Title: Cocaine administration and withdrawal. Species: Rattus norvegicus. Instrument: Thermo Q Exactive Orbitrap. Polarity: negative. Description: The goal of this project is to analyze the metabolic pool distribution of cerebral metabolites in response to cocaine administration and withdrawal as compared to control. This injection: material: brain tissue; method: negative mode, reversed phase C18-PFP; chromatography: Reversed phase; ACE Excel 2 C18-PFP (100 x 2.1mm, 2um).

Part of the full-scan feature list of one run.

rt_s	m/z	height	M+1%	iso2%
176	538.1	2.6e4	36	22
176	491.1	2.1e4	35	-
176	585.3	1.8e4	42	-
176	628.2	1.1e4	-	-
176	781.4	1.0e4	-	-
176	967.7	9.3e3	-	-
177	605.3	2.5e4	-	-
177	660.8	1.6e4	-	-
177	731.8	1.4e4	70	-
177	391.4	1.2e4	-	-
177	458.0	1.1e4	45	-
177	963.9	7.6e3	66	-
177	943.9	7.2e3	-	-
177	836.9	7.0e3	-	-
177	340.2	6.6e3	-	-
177	743.1	4.6e4	39	-
177	745.1	4.5e4	37	-
177	720.3	3.7e4	-	-
177	747.2	1.6e4	41	-
177	835.0	6.7e3	52	-
178	888.6	3.4e4	26	-
178	911.0	7.4e3	-	-
178	381.9	2.1e4	-	-
178	765.0	1.3e4	66	-
178	766.9	1.2e4	49	-
178	602.0	1.2e4	41	-
178	788.2	8.5e3	-	-
178	559.4	8.4e3	-	-
178	778.1	8.2e3	-	-
178	604.0	8.1e3	-	-
179	810.6	2.1e4	34	20
179	811.1	1.3e4	32	-
179	795.8	1.0e4	-	-
179	789.4	8.7e3	-	-
179	733.3	7.4e3	52	-
179	807.3	6.5e3	-	-
179	959.1	6.4e3	-	-
179	808.5	6.4e3	-	-
180	738.0	2.9e4	26	-
180	777.1	2.3e4	-	-
180	642.4	2.0e4	40	9
180	760.2	8.6e3	-	-
180	735.9	6.1e4	40	-
180	770.4	4.6e4	27	-
180	705.0	3.6e4	19	-
180	735.4	1.1e4	-	-
180	759.3	1.0e4	-	-
180	758.2	8.4e3	-	-
180	504.1	8.2e3	-	-
181	287.1	2.3e4	-	-
181	775.3	1.7e4	55	-
181	241.1	1.6e4	-	-
181	271.1	1.3e4	-	-
181	892.9	8.7e3	-	-
181	848.8	8.1e3	-	-
181	242.2	7.3e3	-	-
181	773.0	4.2e4	39	-
181	726.0	2.8e4	35	-
181	397.2	1.5e4	-	-
181	528.3	1.5e4	38	-
181	850.1	6.4e3	48	-
182	350.1	3.3e4	22	11
182	795.1	8.6e3	74	-
182	847.0	8.3e3	-	-
182	473.2	6.5e3	-	-
182	920.8	7.8e3	-	-
182	609.3	7.2e3	-	-
182	961.4	6.9e3	-	-
182	921.5	6.9e3	-	-
182	338.3	6.6e3	-	-
183	253.2	1.5e4	-	-
183	713.5	7.6e3	-	-
183	714.4	7.2e3	-	-
183	504.2	6.3e3	-	-
183	845.6	7.8e3	49	-
184	880.5	9.8e3	-	-
184	314.3	7.0e3	-	-
184	507.4	6.9e3	-	-
184	880.0	2.9e4	55	-
184	373.1	2.1e4	25	-
184	241.1	1.2e4	-	-
184	992.6	6.2e3	-	-
185	283.1	3.4e4	19	20
185	981.9	1.9e4	-	-
185	531.1	1.6e4	54	-
185	471.3	1.2e4	-	-
185	981.0	8.7e3	-	-
185	993.6	6.4e3	-	-
185	747.6	6.4e3	-	-
185	981.3	2.1e4	-	-
185	986.6	1.6e4	64	-
185	349.1	1.1e4	-	-
185	442.2	1.0e4	-	-
185	989.4	8.0e3	42	-
185	638.9	7.1e3	-	-
185	603.5	6.7e3	-	-
186	558.8	1.8e4	-	-
186	224.1	1.0e4	-	-
186	969.8	6.8e3	-	-
186	819.1	6.2e3	-	-
187	472.3	1.1e4	-	-
187	739.4	9.6e3	-	-
188	791.9	1.1e4	-	-
188	819.7	7.5e3	-	-
188	228.1	4.1e4	-	-
188	803.6	1.9e4	53	-
188	326.0	1.1e4	-	-
188	525.0	9.1e3	-	-
188	793.9	8.1e3	-	-
188	300.1	7.3e3	-	-
188	312.2	6.6e3	-	-
188	507.0	4.3e4	23	-
188	752.0	3.5e4	56	-
188	229.2	3.4e4	9	-
188	996.8	2.8e4	51	-
188	802.6	1.9e4	-	-
188	526.9	1.5e4	-	-
188	994.7	1.5e4	64	-
188	629.8	1.4e4	57	-
188	750.0	1.3e4	47	-
188	758.1	1.0e4	-	-
188	400.2	1.0e4	-	-
188	777.9	9.1e3	-	-
188	322.1	9.0e3	-	-
188	628.8	8.8e3	-	-
188	896.3	7.8e3	-	-
188	789.9	7.7e3	61	-
188	470.5	7.2e3	-	-
188	977.3	7.2e3	66	-
189	619.4	5.5e4	30	11
189	754.0	4.1e4	42	-
189	998.7	3.2e4	49	-
189	511.0	3.1e4	28	20
189	846.2	2.9e4	42	-
189	775.8	2.2e4	40	-
189	756.0	2.1e4	56	-
189	484.3	1.5e4	-	-
189	802.3	1.5e4	-	-
189	959.6	1.5e4	26	-
189	771.9	1.4e4	-	-
189	767.7	9.4e3	-	-
189	353.4	8.6e3	-	-
189	745.7	7.8e3	-	-
189	863.6	6.9e3	-	-
189	328.0	6.8e3	-	-
189	874.0	6.8e3	53	-
189	858.6	2.4e4	23	-
189	613.1	1.1e4	-	-
189	751.4	9.4e3	-	-
189	660.6	8.1e3	-	-
189	774.9	7.3e3	-	-
190	859.2	2.9e4	11	20
190	869.4	7.2e3	-	-
190	841.2	6.9e3	49	-
190	632.9	6.8e3	-	-
190	693.9	6.5e3	-	-
190	958.7	9.3e3	-	-
190	354.1	7.9e3	-	-
191	902.2	6.3e3	-	-
191	935.7	9.8e3	-	-
191	933.5	7.6e3	-	-
191	605.1	6.1e3	-	-
192	911.6	2.9e4	60	20
192	936.4	2.2e4	68	-
192	431.3	1.1e4	-	-
192	784.2	6.5e3	-	-
192	880.1	7.5e3	-	-
192	223.1	7.4e3	-	-
193	885.5	8.9e3	43	-
193	740.2	7.5e3	-	-
193	879.4	6.6e3	-	-
194	826.6	1.4e4	-	-
194	968.5	1.2e4	72	-
194	472.9	6.9e3	-	-
194	908.7	6.6e3	-	-
194	951.7	6.4e3	-	-
194	867.0	1.7e4	59	-
194	756.5	1.3e4	53	-
194	612.9	1.2e4	-	-
194	158.2	9.8e3	-	-
194	988.6	9.6e3	74	-
194	488.3	9.6e3	43	-
194	285.2	9.4e3	-	-
194	985.2	7.7e3	-	-
195	908.2	1.1e4	33	-
195	772.7	9.1e3	-	-
195	938.6	7.2e3	-	-
195	937.7	6.4e3	-	-
195	965.4	1.1e4	-	-
196	319.9	9.9e3	-	-
196	391.2	1.6e4	27	-
196	770.4	1.2e4	33	-
196	694.6	6.8e3	-	-
197	532.1	5.6e4	11	-
197	941.5	6.2e3	-	-
197	801.6	2.1e4	16	-
197	531.8	1.6e4	37	-
197	992.9	1.2e4	-	-
197	812.1	9.9e3	48	-
197	390.3	8.6e3	-	-
197	482.3	6.6e3	33	-
198	800.9	5.7e4	-	-
198	943.2	3.7e4	51	20
198	931.9	8.6e3	-	-
198	844.4	8.3e3	-	-
198	974.7	7.2e3	-	-
198	341.2	8.5e3	-	-
198	975.3	7.6e3	-	-
198	197.1	7.1e3	-	-
199	954.2	7.4e3	-	-
199	322.2	6.6e3	-	-
199	934.1	6.2e3	-	-
199	942.4	6.6e3	-	-
199	900.2	6.2e3	-	-
200	787.4	1.6e4	-	-
200	713.5	1.5e4	35	-
200	243.2	7.4e3	-	-
200	816.0	6.5e3	-	-
201	862.0	1.3e4	-	-
201	476.3	1.2e4	35	-
201	780.5	7.6e3	72	-
201	986.5	6.8e3	-	-
201	899.6	1.9e4	42	-
202	987.3	9.2e3	-	-
202	878.2	6.4e3	67	-
202	304.2	2.5e4	18	-
202	867.7	1.5e4	-	-
202	995.2	1.3e4	-	-
202	868.3	9.2e3	-	-
203	350.2	2.0e4	27	9
203	872.5	1.1e4	60	-
203	968.9	9.5e3	-	-
203	597.3	7.4e3	-	-
203	493.5	6.2e3	51	-
203	935.0	5.1e4	-	-
203	213.1	1.2e4	-	-
203	796.8	1.2e4	-	-
203	957.8	1.0e4	-	-
203	553.2	6.5e3	-	-
203	946.2	3.1e4	56	-
203	431.2	1.8e4	30	-
203	292.1	1.2e4	31	19
203	966.8	7.8e3	96	-
204	190.0	5.6e4	12	-
204	957.1	1.4e4	49	-
204	796.5	1.1e4	50	-
204	460.2	9.0e3	-	-
204	967.1	8.2e3	91	-
204	322.2	8.2e3	-	-
204	998.6	6.4e3	-	-
204	978.2	1.1e4	-	-
204	465.3	9.1e3	-	-
205	931.8	2.2e4	70	18
205	605.1	1.2e4	52	14
205	488.3	9.4e3	36	-
205	619.3	7.2e3	-	-
205	833.8	6.3e3	-	-
205	787.6	1.4e4	-	-
205	943.3	7.5e3	-	-
206	818.5	7.9e3	72	-
206	281.3	2.1e4	19	-
206	753.1	1.5e4	51	-
206	324.3	1.2e4	-	-
206	774.3	8.6e3	-	-
206	783.3	7.0e3	53	-
207	996.0	3.7e4	-	-
207	752.3	2.5e4	46	30
207	996.7	2.0e4	-	-
207	783.9	6.5e3	-	-
207	782.9	6.5e3	-	-
207	597.2	1.4e4	-	-
207	994.7	1.3e4	-	-
207	634.6	1.2e4	-	-
207	809.6	9.7e3	-	-
208	861.7	4.1e4	33	11
208	936.8	3.9e4	39	-
208	824.8	3.4e4	-	-
208	925.8	2.0e4	-	-
208	872.5	1.3e4	51	-
208	381.3	1.2e4	-	-
208	979.0	1.0e4	46	-
208	382.2	6.6e3	-	-
208	993.0	6.3e3	-	-
208	926.5	8.9e3	-	-
208	961.6	8.9e3	74	-
208	916.9	6.9e3	-	-
209	865.4	1.8e4	-	-
209	995.6	6.4e3	-	-
209	676.9	2.3e4	-	-
209	792.3	1.3e4	24	24
209	386.4	1.2e4	29	-
209	938.7	1.1e4	-	-
209	836.5	9.8e3	43	-
209	608.5	6.4e3	29	-
210	329.2	4.2e4	21	-
210	727.2	2.0e4	-	-
210	759.4	9.8e3	31	-
210	744.3	6.3e3	-	-
210	801.5	6.2e3	-	-
211	848.8	8.6e3	-	-
211	798.5	8.1e3	70	-
211	923.0	6.8e3	-	-
211	195.1	9.3e3	-	-
211	980.5	8.9e3	-	-
211	238.8	6.9e3	-	-
211	802.2	6.4e3	-	-
211	467.1	6.2e3	-	-
212	964.8	3.8e4	24	9
212	578.4	2.5e4	-	-
212	873.0	1.1e4	49	-
212	978.7	7.4e3	-	-
212	619.1	4.4e4	-	-
212	708.5	3.1e4	26	-
212	849.6	3.0e4	-	-
212	207.2	7.3e3	18	-
213	375.1	1.4e4	-	-
213	377.1	1.0e4	-	-
213	739.2	6.6e3	35	-
214	650.3	1.8e4	29	-
214	642.7	9.6e3	44	-
214	987.0	7.1e3	-	-
215	598.4	3.2e4	-	-
215	677.6	7.5e3	-	-
215	944.1	6.4e3	-	-
215	748.1	3.5e4	9	-
215	892.1	1.9e4	-	-
215	997.4	1.1e4	50	-
216	798.8	5.5e4	-	-
216	638.9	3.7e4	15	-
216	625.4	1.1e4	30	-
216	414.2	6.6e3	-	-
216	372.2	6.2e3	-	-
217	857.7	2.9e4	28	-
217	527.1	2.3e4	22	-
217	487.4	1.8e4	39	-
217	473.5	1.2e4	44	-
217	512.4	1.1e4	-	-
217	489.4	8.9e3	35	-
217	950.0	8.7e3	40	23
217	528.0	7.9e3	-	-
217	457.2	7.7e3	45	-
217	510.4	6.3e3	43	-
217	869.4	6.2e3	51	-
218	885.7	1.3e4	32	-
218	900.9	7.7e3	79	-
218	868.4	6.9e3	-	-
218	865.2	2.2e4	27	-
218	816.3	1.2e4	42	-
219	794.5	1.1e4	51	-
219	983.8	8.1e3	-	-
219	899.8	6.9e3	-	-
220	243.2	1.8e4	20	-
220	935.2	1.4e4	29	-
220	828.3	1.1e4	30	-
220	806.2	8.9e3	47	-
220	795.1	8.7e3	49	-
220	410.3	6.0e4	28	7
220	926.6	1.4e4	-	-
220	985.6	1.0e4	-	-
220	336.3	8.1e3	37	25
220	942.6	7.6e3	43	-
220	993.0	6.3e3	57	-
221	915.8	5.0e4	37	-
221	856.9	2.3e4	-	-
221	898.5	1.4e4	-	-
221	945.4	1.3e4	-	-
221	956.1	7.7e3	67	-
221	587.3	6.6e3	-	-
221	903.5	2.3e4	65	-
221	428.3	1.6e4	39	-
221	899.4	1.4e4	-	-
221	955.6	1.3e4	31	-
221	986.2	9.7e3	43	-
222	944.5	6.8e3	-	-
222	937.7	6.7e3	46	-
222	933.8	5.4e4	46	10
222	405.2	3.9e4	22	8
222	143.1	1.6e4	-	-
222	944.8	1.5e4	78	15
222	486.3	1.1e4	-	-
222	831.1	9.6e3	-	-
222	430.4	8.2e3	-	-
222	927.3	7.0e3	-	-
222	197.1	6.7e3	-	-
223	694.5	1.7e4	-	-
223	969.7	7.9e3	67	-
223	961.6	7.3e3	-	-
223	726.8	2.5e4	-	-
223	969.2	1.7e4	32	-
223	839.5	1.5e4	33	-
223	621.9	1.2e4	-	-
223	894.2	1.1e4	-	-
224	777.6	2.2e4	-	-
224	853.2	8.2e3	-	-
224	581.6	6.2e3	-	-
224	879.4	6.4e3	42	-
225	257.2	5.0e4	14	-
225	806.1	2.3e4	-	-
225	705.3	7.0e3	38	-
225	878.8	6.2e3	-	-
